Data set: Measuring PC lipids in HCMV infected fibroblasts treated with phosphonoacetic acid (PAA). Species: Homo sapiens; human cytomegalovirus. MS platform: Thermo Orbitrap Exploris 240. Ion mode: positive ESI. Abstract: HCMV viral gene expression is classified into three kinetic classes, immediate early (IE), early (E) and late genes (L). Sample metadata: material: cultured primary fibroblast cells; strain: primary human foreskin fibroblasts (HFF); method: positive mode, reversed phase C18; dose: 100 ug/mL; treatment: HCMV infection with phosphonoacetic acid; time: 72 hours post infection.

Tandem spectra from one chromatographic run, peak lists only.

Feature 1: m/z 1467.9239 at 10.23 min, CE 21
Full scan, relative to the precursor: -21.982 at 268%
MINOR (≤ 5 %): m/z 166.907; 175.988; 202.090; 599.213; 677.961; 727.779; 773.471; 817.138; 847.388; 876.426; 893.426; 901.865; 903.442; 1191.723; 1213.701
DOMINANT (> 20 %): m/z 875.418; 1467.925

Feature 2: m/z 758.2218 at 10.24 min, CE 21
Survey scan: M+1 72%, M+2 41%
MINOR (≤ 5 %): m/z 116.024; 197.022; 221.085; 225.043; 239.095; 295.103; 341.018; 344.977; 442.092; 554.884; 684.745
INTERMEDIATE (5–20 %): m/z 149.045; 203.085; 281.052; 355.070; 359.028; 415.036; 429.089; 503.108
DOMINANT (> 20 %): m/z 184.073; 299.062; 758.222

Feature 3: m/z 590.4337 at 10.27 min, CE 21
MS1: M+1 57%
INTERMEDIATE (5–20 %): m/z 66.905; 75.087; 78.933; 315.777; 535.191
DOMINANT (> 20 %): m/z 102.128; 590.431

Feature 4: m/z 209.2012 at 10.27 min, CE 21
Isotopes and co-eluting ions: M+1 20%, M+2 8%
MINOR (≤ 5 %): m/z 149.023; 167.034
DOMINANT (> 20 %): m/z 209.201

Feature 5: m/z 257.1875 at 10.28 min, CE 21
MINOR (≤ 5 %): m/z 51.048; 64.041; 86.980; 88.076; 195.013
DOMINANT (> 20 %): m/z 257.187

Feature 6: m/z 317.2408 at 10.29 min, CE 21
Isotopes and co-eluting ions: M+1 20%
INTERMEDIATE (5–20 %): m/z 53.954; 133.143; 151.898; 299.163
DOMINANT (> 20 %): m/z 102.128

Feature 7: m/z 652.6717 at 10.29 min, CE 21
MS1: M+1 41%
INTERMEDIATE (5–20 %): m/z 158.204; 277.724; 533.086; 565.569; 593.596
DOMINANT (> 20 %): m/z 88.112; 652.670

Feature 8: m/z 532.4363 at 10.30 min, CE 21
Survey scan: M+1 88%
DOMINANT (> 20 %): m/z 88.024; 142.123; 187.006; 352.082

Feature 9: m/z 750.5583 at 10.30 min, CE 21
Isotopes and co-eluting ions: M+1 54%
DOMINANT (> 20 %): m/z 88.112; 750.558

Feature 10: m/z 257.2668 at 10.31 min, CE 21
MINOR (≤ 5 %): m/z 66.021; 81.016; 89.984; 145.889; 156.024; 163.927; 194.010; 195.013; 196.005
DOMINANT (> 20 %): m/z 257.267

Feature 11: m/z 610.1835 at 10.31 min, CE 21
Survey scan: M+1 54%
INTERMEDIATE (5–20 %): m/z 73.047; 74.096; 98.039; 103.070; 111.990; 163.900; 170.167; 206.120; 221.084; 239.095; 281.050; 282.280; 285.010
DOMINANT (> 20 %): m/z 355.070; 537.535; 610.183

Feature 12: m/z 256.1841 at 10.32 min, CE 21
MINOR (≤ 5 %): m/z 125.107
INTERMEDIATE (5–20 %): m/z 194.009
DOMINANT (> 20 %): m/z 256.184

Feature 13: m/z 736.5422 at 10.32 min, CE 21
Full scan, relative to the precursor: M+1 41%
MINOR (≤ 5 %): m/z 97.113; 267.059; 313.211; 327.218; 717.608
INTERMEDIATE (5–20 %): m/z 551.329; 607.389; 663.454
DOMINANT (> 20 %): m/z 736.542

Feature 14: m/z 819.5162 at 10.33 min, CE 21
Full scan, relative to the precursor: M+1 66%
DOMINANT (> 20 %): m/z 167.020; 200.233; 235.167; 323.233; 398.284; 437.035; 481.121; 735.033; 781.223

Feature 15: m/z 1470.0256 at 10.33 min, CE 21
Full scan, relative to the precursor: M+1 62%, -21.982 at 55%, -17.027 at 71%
DOMINANT (> 20 %): m/z 202.013; 205.210; 575.503; 576.506; 604.537; 625.520; 626.523; 799.091; 894.222; 1017.342; 1274.958

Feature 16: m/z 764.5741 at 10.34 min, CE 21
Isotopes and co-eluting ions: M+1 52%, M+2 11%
DOMINANT (> 20 %): m/z 102.128; 764.574

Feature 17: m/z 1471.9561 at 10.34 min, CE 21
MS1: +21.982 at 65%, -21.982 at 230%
MINOR (≤ 5 %): m/z 179.837; 198.974; 267.321; 283.789; 296.951; 332.039; 478.530; 654.224; 717.443
INTERMEDIATE (5–20 %): m/z 278.940; 575.500; 601.517; 853.434; 871.446; 879.451; 897.463
DOMINANT (> 20 %): m/z 1471.956

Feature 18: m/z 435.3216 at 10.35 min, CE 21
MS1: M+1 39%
DOMINANT (> 20 %): m/z 203.085; 244.748; 314.339; 347.927; 435.323

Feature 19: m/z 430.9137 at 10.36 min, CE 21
MINOR (≤ 5 %): m/z 60.081
INTERMEDIATE (5–20 %): m/z 64.977; 98.984; 203.085; 430.914
DOMINANT (> 20 %): m/z 158.964

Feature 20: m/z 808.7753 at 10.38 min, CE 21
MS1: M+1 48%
INTERMEDIATE (5–20 %): m/z 196.001; 200.969; 291.820; 314.901
DOMINANT (> 20 %): m/z 102.128; 174.972; 184.074; 233.854; 366.773; 414.506; 625.514; 774.178

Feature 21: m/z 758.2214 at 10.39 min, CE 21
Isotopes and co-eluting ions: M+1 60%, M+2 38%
MINOR (≤ 5 %): m/z 225.043; 239.096; 344.978; 361.914; 423.339; 624.974; 739.744
INTERMEDIATE (5–20 %): m/z 149.045; 221.084; 281.052; 341.018; 355.070; 359.029; 415.037; 429.089; 503.110
DOMINANT (> 20 %): m/z 184.073; 299.062; 758.221

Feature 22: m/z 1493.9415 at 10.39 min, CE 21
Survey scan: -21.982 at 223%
MINOR (≤ 5 %): m/z 249.201; 311.007; 334.076; 382.213; 489.148; 506.010; 562.446; 599.213; 987.779; 1108.929; 1228.464
INTERMEDIATE (5–20 %): m/z 875.419; 901.428
DOMINANT (> 20 %): m/z 1493.938

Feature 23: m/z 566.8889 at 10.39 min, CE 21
DOMINANT (> 20 %): m/z 70.910; 158.964; 166.811; 282.279; 282.298; 283.282; 299.305; 300.310; 309.327; 310.310; 311.314; 327.337; 328.341; 372.932; 392.195; 430.914; 439.977

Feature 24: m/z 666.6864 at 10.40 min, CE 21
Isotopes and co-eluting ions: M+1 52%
MINOR (≤ 5 %): m/z 201.072; 331.786; 522.209; 619.291
INTERMEDIATE (5–20 %): m/z 142.188; 498.277; 554.337; 565.566; 666.688
DOMINANT (> 20 %): m/z 102.128

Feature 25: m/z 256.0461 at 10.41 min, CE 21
INTERMEDIATE (5–20 %): m/z 88.076
DOMINANT (> 20 %): m/z 194.009; 256.046

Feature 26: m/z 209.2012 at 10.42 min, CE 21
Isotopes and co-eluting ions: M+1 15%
MINOR (≤ 5 %): m/z 149.023; 167.034
DOMINANT (> 20 %): m/z 209.201

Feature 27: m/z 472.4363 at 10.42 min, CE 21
DOMINANT (> 20 %): m/z 57.918; 81.071; 102.128; 103.910; 163.798; 336.004; 353.723

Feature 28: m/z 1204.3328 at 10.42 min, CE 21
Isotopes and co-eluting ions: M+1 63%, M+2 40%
MINOR (≤ 5 %): m/z 282.052; 295.103; 300.062; 341.019; 356.069; 357.067; 361.026; 415.037; 431.086; 504.108; 1187.309
INTERMEDIATE (5–20 %): m/z 149.045; 221.084; 225.043; 239.095; 281.051; 299.062; 355.070; 359.028; 429.088; 430.089
DOMINANT (> 20 %): m/z 1204.334

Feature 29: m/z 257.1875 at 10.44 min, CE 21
MINOR (≤ 5 %): m/z 104.863; 157.079; 164.009; 194.010; 195.013; 201.792; 221.841
DOMINANT (> 20 %): m/z 257.188

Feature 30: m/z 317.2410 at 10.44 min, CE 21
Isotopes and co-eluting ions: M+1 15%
INTERMEDIATE (5–20 %): m/z 51.022; 68.023; 151.984
DOMINANT (> 20 %): m/z 102.128

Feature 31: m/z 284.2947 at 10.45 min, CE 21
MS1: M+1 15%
MINOR (≤ 5 %): m/z 284.056
DOMINANT (> 20 %): m/z 284.295

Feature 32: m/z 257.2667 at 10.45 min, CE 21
MINOR (≤ 5 %): m/z 50.959; 108.995; 121.866; 138.108; 195.012; 195.072
DOMINANT (> 20 %): m/z 257.267

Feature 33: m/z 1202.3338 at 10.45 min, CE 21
DOMINANT (> 20 %): m/z 149.045; 221.084; 225.043; 227.040; 239.095; 240.096; 281.052; 299.062; 300.062; 301.059; 342.017; 343.014; 355.069; 356.070; 357.067; 358.067; 359.028; 360.029; 361.026; 429.087; 431.085; 432.087

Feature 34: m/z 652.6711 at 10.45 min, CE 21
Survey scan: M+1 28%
INTERMEDIATE (5–20 %): m/z 69.889; 73.081; 144.051; 150.882; 156.862; 197.906; 216.254; 399.345; 502.311; 565.564; 593.602
DOMINANT (> 20 %): m/z 88.112; 652.672

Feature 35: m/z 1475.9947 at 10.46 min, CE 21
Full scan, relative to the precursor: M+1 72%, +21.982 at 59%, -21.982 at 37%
INTERMEDIATE (5–20 %): m/z 278.924; 361.042; 496.792; 576.505; 600.505; 602.521; 628.536; 850.466; 1093.548; 1115.394; 1330.965; 1332.682; 1475.995
DOMINANT (> 20 %): m/z 274.969; 575.503; 601.519; 627.531; 901.497

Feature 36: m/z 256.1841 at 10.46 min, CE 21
MINOR (≤ 5 %): m/z 88.076; 125.107
INTERMEDIATE (5–20 %): m/z 194.009
DOMINANT (> 20 %): m/z 256.184

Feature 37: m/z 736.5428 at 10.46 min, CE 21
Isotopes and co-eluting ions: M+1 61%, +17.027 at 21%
MINOR (≤ 5 %): m/z 113.051; 155.068; 222.905; 242.207; 441.697; 629.007
INTERMEDIATE (5–20 %): m/z 495.265; 551.331; 607.390; 663.452
DOMINANT (> 20 %): m/z 736.542

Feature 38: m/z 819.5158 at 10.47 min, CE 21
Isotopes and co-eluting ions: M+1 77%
DOMINANT (> 20 %): m/z 89.879; 156.175; 237.163; 458.104; 482.248; 778.166

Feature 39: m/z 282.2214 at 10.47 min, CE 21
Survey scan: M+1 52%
MINOR (≤ 5 %): m/z 67.961; 75.974; 131.923; 141.010; 174.862; 226.823; 250.963
DOMINANT (> 20 %): m/z 282.222

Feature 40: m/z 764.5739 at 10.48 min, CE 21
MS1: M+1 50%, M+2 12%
DOMINANT (> 20 %): m/z 102.128; 764.574

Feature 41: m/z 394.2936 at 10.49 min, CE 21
DOMINANT (> 20 %): m/z 74.017; 92.968; 118.049; 149.024; 150.026; 209.117; 394.299

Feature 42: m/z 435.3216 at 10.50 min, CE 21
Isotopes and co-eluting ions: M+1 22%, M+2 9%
INTERMEDIATE (5–20 %): m/z 51.057; 269.763
DOMINANT (> 20 %): m/z 180.167; 435.326

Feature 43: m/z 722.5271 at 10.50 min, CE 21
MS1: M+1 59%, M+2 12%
MINOR (≤ 5 %): m/z 134.977; 175.162; 277.913; 292.011; 320.270; 353.304; 391.371; 420.909; 591.299; 704.728; 716.766
INTERMEDIATE (5–20 %): m/z 495.266
DOMINANT (> 20 %): m/z 551.329; 607.390; 663.453; 722.527

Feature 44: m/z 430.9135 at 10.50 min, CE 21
INTERMEDIATE (5–20 %): m/z 60.081; 64.977; 98.984; 430.914
DOMINANT (> 20 %): m/z 158.964

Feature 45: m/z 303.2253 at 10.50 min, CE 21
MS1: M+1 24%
INTERMEDIATE (5–20 %): m/z 54.185; 55.381; 74.225; 78.437; 82.241; 82.499; 85.836; 94.842; 123.614
DOMINANT (> 20 %): m/z 102.128

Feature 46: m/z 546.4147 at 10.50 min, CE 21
DOMINANT (> 20 %): m/z 88.048; 156.139; 170.183; 237.173; 428.091; 438.535

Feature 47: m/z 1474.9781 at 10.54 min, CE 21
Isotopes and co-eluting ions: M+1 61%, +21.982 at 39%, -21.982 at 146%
INTERMEDIATE (5–20 %): m/z 256.957; 349.902; 599.503; 613.311; 854.443; 1019.705; 1118.590; 1333.917
DOMINANT (> 20 %): m/z 274.969; 278.940; 575.499; 576.508; 601.517; 603.533; 627.533; 849.463; 871.453; 872.451; 882.469; 900.484; 901.493; 1474.984

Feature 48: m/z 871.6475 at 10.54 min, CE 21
INTERMEDIATE (5–20 %): m/z 166.903; 421.168; 440.352; 541.224
DOMINANT (> 20 %): m/z 184.074; 209.201

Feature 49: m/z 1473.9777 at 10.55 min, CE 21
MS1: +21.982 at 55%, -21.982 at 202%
MINOR (≤ 5 %): m/z 156.878; 198.975; 207.169; 214.815; 576.508; 626.770; 717.443; 745.472; 849.459; 871.347; 872.456; 900.485; 1271.096
INTERMEDIATE (5–20 %): m/z 278.941; 296.951; 575.502; 603.534; 853.432; 871.445; 881.466; 899.478
DOMINANT (> 20 %): m/z 1473.972

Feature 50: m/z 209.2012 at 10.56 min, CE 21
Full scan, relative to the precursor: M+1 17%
MINOR (≤ 5 %): m/z 149.023; 167.034
DOMINANT (> 20 %): m/z 209.201

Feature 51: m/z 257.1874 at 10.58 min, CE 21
MINOR (≤ 5 %): m/z 64.987; 74.959; 77.098; 113.022; 185.854; 195.013; 196.005; 244.860
DOMINANT (> 20 %): m/z 257.188

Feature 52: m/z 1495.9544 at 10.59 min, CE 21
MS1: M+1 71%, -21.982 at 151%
MINOR (≤ 5 %): m/z 164.185; 175.185; 187.992; 295.944; 599.211; 621.193; 893.440; 901.434; 904.455; 1191.715; 1196.239; 1213.703; 1219.750; 1241.730; 1288.296
INTERMEDIATE (5–20 %): m/z 875.418; 903.450
DOMINANT (> 20 %): m/z 1495.956

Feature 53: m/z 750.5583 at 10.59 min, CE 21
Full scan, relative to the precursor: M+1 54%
DOMINANT (> 20 %): m/z 88.112; 750.558

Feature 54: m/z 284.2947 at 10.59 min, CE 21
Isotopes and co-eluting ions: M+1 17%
MINOR (≤ 5 %): m/z 284.056
DOMINANT (> 20 %): m/z 284.295

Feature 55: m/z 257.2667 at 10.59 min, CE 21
MINOR (≤ 5 %): m/z 194.010; 195.012; 196.005
DOMINANT (> 20 %): m/z 257.267

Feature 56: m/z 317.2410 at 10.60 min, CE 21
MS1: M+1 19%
INTERMEDIATE (5–20 %): m/z 149.981; 169.040; 224.890; 289.994
DOMINANT (> 20 %): m/z 102.128

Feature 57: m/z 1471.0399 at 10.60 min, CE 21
DOMINANT (> 20 %): m/z 311.029; 575.505; 576.506; 599.502; 601.519; 602.523; 603.536; 627.533; 834.973; 875.435; 875.594; 1088.771; 1150.824; 1454.013

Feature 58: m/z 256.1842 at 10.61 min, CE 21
MINOR (≤ 5 %): m/z 88.076; 125.107
INTERMEDIATE (5–20 %): m/z 194.009
DOMINANT (> 20 %): m/z 256.184

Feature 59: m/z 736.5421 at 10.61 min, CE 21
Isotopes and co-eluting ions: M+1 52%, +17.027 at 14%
MINOR (≤ 5 %): m/z 223.850; 258.891; 378.449; 425.814; 495.264
INTERMEDIATE (5–20 %): m/z 551.328; 607.391; 663.453
DOMINANT (> 20 %): m/z 736.543

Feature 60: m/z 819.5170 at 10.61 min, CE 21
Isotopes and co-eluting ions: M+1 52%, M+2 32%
DOMINANT (> 20 %): m/z 156.175; 205.122; 217.934; 332.884; 396.416; 547.213; 600.929

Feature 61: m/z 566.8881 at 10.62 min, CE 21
DOMINANT (> 20 %): m/z 80.908; 82.949; 158.964; 169.908; 238.094; 281.295; 282.279; 282.298; 283.283; 299.306; 300.309; 309.325; 310.311; 310.331; 311.314; 327.337; 328.341; 377.393; 430.914

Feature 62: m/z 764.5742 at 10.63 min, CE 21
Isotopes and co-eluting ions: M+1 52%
DOMINANT (> 20 %): m/z 102.128; 764.574

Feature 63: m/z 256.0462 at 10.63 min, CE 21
INTERMEDIATE (5–20 %): m/z 125.107
DOMINANT (> 20 %): m/z 194.009; 256.046
